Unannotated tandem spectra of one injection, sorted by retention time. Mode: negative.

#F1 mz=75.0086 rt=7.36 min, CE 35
ProductMz	Relative intensity
75.0083	999
62.3405	253
60.8626	269
58.0666	231

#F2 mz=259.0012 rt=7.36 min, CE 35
ProductMz	Relative intensity
243.1231	122
194.2163	143
191.9457	194
174.9984	527
154.9922	999
146.9380	540
130.9468	120
119.9641	134
116.9389	121
102.9485	644
61.9880	281

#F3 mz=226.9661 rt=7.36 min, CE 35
ProductMz	Relative intensity
198.8512	143
166.1231	150
162.9982	541
158.9781	512
142.9921	986
130.9834	999
102.9882	613
92.9954	681
86.9937	155
70.9985	125

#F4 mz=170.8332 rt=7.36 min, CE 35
ProductMz	Relative intensity
159.1856	369
126.8808	398
102.9564	999
89.8282	286
58.7308	326

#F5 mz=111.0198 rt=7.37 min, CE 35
ProductMz	Relative intensity
111.0196	999
82.5018	672
78.9587	866
71.6881	653
70.7309	621
69.6578	598
61.6921	658
61.1490	697
55.9261	628
52.6830	689
52.1219	654

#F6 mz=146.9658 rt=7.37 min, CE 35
ProductMz	Relative intensity
61.9881	999

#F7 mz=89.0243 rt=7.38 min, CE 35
ProductMz	Relative intensity
89.0241	999
55.4995	129
51.5306	145

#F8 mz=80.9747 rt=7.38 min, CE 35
ProductMz	Relative intensity
71.0656	963
65.9455	976
61.0158	999
53.9587	976

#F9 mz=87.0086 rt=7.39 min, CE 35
ProductMz	Relative intensity
84.8903	932
74.9579	914
70.5976	839
70.0434	845
66.7252	857
58.3489	999

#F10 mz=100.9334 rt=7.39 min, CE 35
ProductMz	Relative intensity
94.5833	999
90.4982	940
89.5668	945
77.2134	942
73.9924	947
72.0113	933
55.4385	904
50.0627	959

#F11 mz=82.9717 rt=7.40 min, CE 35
ProductMz	Relative intensity
71.2719	769
70.7024	822
62.0074	999
60.3562	843
60.1856	853
56.2512	888

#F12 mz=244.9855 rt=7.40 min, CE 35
ProductMz	Relative intensity
180.9890	999
173.5439	227
170.8023	151
118.8041	124
105.5378	139
89.5325	119
76.5856	144
66.5056	111
61.9879	181
58.3408	125
53.6619	125
50.7454	126

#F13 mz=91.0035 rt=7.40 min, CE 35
ProductMz	Relative intensity
82.3046	942
56.8015	881
50.8690	999

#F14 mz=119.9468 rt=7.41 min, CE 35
ProductMz	Relative intensity
63.9906	56
61.9881	999
60.0158	54
57.9093	61

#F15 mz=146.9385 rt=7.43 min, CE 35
ProductMz	Relative intensity
61.9881	999

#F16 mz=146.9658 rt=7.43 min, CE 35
ProductMz	Relative intensity
61.9881	999

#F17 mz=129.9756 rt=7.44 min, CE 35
ProductMz	Relative intensity
61.9881	999

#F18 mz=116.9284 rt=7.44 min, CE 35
ProductMz	Relative intensity
116.9282	784
110.8692	48
99.9255	999
73.0290	151

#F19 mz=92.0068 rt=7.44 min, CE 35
ProductMz	Relative intensity
84.2603	955
81.6810	957
72.6147	999
69.3880	909
63.8636	900
61.9171	950
59.5088	933
58.0713	931
53.4418	938

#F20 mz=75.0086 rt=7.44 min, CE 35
ProductMz	Relative intensity
75.0085	999
69.9519	188
65.6957	181
60.7523	209
55.7775	178
53.5222	193

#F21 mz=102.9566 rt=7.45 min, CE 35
ProductMz	Relative intensity
76.4274	876
66.4691	999

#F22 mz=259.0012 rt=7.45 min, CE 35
ProductMz	Relative intensity
221.8431	175
174.9987	605
154.9924	999
146.9385	563
102.9485	825
61.9879	401

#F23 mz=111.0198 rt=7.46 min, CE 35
ProductMz	Relative intensity
111.0199	941
106.9946	999
103.1196	845
82.0057	885
73.9606	990
51.0218	874

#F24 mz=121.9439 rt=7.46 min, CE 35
ProductMz	Relative intensity
99.2826	203
93.9980	180
89.8058	204
63.5835	222
61.9881	999

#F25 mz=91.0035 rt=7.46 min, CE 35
ProductMz	Relative intensity
70.8081	999
66.0354	929
52.6185	924

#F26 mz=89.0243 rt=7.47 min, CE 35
ProductMz	Relative intensity
89.0242	999
83.8615	146
72.5300	117
68.0523	122
67.8470	123
66.2228	137
62.5848	117
58.7332	132
54.2024	140

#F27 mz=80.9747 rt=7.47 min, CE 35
ProductMz	Relative intensity
78.0660	935
77.4009	823
76.6681	999
71.5640	960
71.3818	771
66.6082	807
66.3714	987
66.0261	825
64.3216	862
51.8028	859

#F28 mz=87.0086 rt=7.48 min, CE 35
ProductMz	Relative intensity
79.2922	829
68.5311	830
57.9851	999
53.8650	712
52.2141	866
51.0152	783

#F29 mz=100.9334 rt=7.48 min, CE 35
ProductMz	Relative intensity
96.5940	810
86.7369	784
85.1182	815
60.8659	765
56.6673	676
55.8681	819
55.8546	909
55.8326	999
55.1427	687

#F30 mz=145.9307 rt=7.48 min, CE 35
ProductMz	Relative intensity
128.0560	179
102.7726	150
84.3475	175
61.9881	999

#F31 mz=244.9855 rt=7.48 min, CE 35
ProductMz	Relative intensity
203.0665	86
201.9667	98
180.9891	999
171.0557	87
149.0316	84
131.1698	91
106.8569	94
68.9954	173
61.9880	109

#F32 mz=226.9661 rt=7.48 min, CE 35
ProductMz	Relative intensity
177.9054	119
170.1730	109
162.9983	415
158.9782	350
154.0049	114
142.9923	596
130.9833	995
102.9883	366
92.9954	999

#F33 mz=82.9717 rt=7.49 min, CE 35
ProductMz	Relative intensity
75.3674	937
71.5537	777
66.7015	814
59.5662	804
58.6586	801
58.1546	838
55.8424	999

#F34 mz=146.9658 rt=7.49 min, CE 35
ProductMz	Relative intensity
61.9881	999

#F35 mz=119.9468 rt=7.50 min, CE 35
ProductMz	Relative intensity
117.7774	60
111.9306	60
66.4651	57
61.9881	999
58.0971	72
55.8858	71
53.4704	64
53.3759	58

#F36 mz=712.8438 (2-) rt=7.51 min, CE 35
ProductMz	Relative intensity
1171.3433	295
772.2901	313
712.8450	999
704.3437	406
703.8342	365
325.2449	282
158.9776	301
146.9656	649
97.4068	276
61.9879	407
56.0621	271
55.8964	270
52.0322	268
50.9142	285

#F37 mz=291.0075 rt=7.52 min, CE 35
ProductMz	Relative intensity
207.0051	507
186.9982	999
166.9921	862
116.9951	511
61.9880	355

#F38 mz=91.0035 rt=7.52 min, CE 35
ProductMz	Relative intensity
78.3209	986
77.7431	886
76.0611	885
73.3738	999
67.3922	826
64.6871	770
62.5015	851
56.3554	724
53.1254	890
51.1873	832

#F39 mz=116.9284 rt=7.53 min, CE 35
ProductMz	Relative intensity
116.9282	962
102.0334	59
102.0201	55
99.9255	999
94.0115	70
73.0291	165
72.9456	65
60.0094	68
58.9141	63

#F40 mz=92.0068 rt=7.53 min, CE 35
ProductMz	Relative intensity
67.9497	697
58.1205	766
55.6791	899
53.4715	999

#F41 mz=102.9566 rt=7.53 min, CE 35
ProductMz	Relative intensity
76.1945	910
70.9067	999
70.8372	798
69.3148	820
60.7565	787
57.7784	776

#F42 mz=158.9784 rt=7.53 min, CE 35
ProductMz	Relative intensity
130.9833	907
102.9884	999
68.9955	119
52.9252	105

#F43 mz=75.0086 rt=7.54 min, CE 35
ProductMz	Relative intensity
75.0083	999
66.1622	154
63.5079	190

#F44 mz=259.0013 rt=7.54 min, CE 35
ProductMz	Relative intensity
234.8773	131
178.8542	123
174.9982	687
164.9029	117
154.9924	999
148.9651	132
146.9379	347
137.0194	145
107.9496	132
102.9485	779
65.9149	123
61.9879	293
59.9314	120
58.9585	204

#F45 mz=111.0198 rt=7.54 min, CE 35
ProductMz	Relative intensity
111.0196	999
101.1242	635
99.9303	640
59.8890	669

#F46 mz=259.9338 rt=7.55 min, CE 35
ProductMz	Relative intensity
221.1805	134
191.9460	463
174.9986	274
120.8725	132
102.9330	129
61.9881	999
56.8913	137

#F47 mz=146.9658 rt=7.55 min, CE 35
ProductMz	Relative intensity
61.9881	999

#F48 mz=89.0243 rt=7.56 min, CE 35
ProductMz	Relative intensity
89.0242	999
59.0437	198
51.9116	195

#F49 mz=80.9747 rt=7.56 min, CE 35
ProductMz	Relative intensity
69.1627	932
53.8234	999
52.2257	999

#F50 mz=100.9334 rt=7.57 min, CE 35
ProductMz	Relative intensity
72.5120	900
63.2379	971
58.2595	999
54.7654	981
53.6336	930

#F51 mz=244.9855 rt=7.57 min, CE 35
ProductMz	Relative intensity
225.8118	72
206.2581	76
180.9891	999
134.1735	71
73.9476	76
61.9879	142

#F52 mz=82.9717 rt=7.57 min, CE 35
ProductMz	Relative intensity
81.0424	814
79.7122	860
75.7543	999
71.4916	736
53.8015	899
51.5163	854

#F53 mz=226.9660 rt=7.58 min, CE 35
ProductMz	Relative intensity
221.1081	133
217.2214	113
162.9982	461
158.9780	322
149.9962	126
149.9893	146
142.9920	811
130.9832	999
111.8591	113
105.0850	108
102.9882	329
102.0096	118
92.9954	650
61.9881	123

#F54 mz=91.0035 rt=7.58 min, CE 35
ProductMz	Relative intensity
84.9187	894
60.4246	898
59.5105	999
50.9077	994
50.9062	889

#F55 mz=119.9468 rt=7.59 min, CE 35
ProductMz	Relative intensity
74.2587	58
64.3658	49
61.9881	999
54.3954	52

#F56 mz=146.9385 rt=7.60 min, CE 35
ProductMz	Relative intensity
61.9881	999

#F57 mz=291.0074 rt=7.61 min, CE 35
ProductMz	Relative intensity
207.0051	595
188.9511	250
186.9989	999
166.9924	865
150.0124	211
149.9990	201
116.9953	618
87.8880	198
61.9880	426

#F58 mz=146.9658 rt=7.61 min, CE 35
ProductMz	Relative intensity
61.9881	999

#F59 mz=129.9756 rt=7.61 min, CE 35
ProductMz	Relative intensity
61.9881	999

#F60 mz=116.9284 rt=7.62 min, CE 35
ProductMz	Relative intensity
116.9282	626
99.9255	999
74.8900	47
73.0290	168

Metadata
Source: Vibrio cholerae
Instrument: Thermo Fusion Orbitrap
Sample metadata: strain: N16961 background; material: bacterial cells; method: rp neg; factor: mutanat; sample source: Bacterial origin
Title: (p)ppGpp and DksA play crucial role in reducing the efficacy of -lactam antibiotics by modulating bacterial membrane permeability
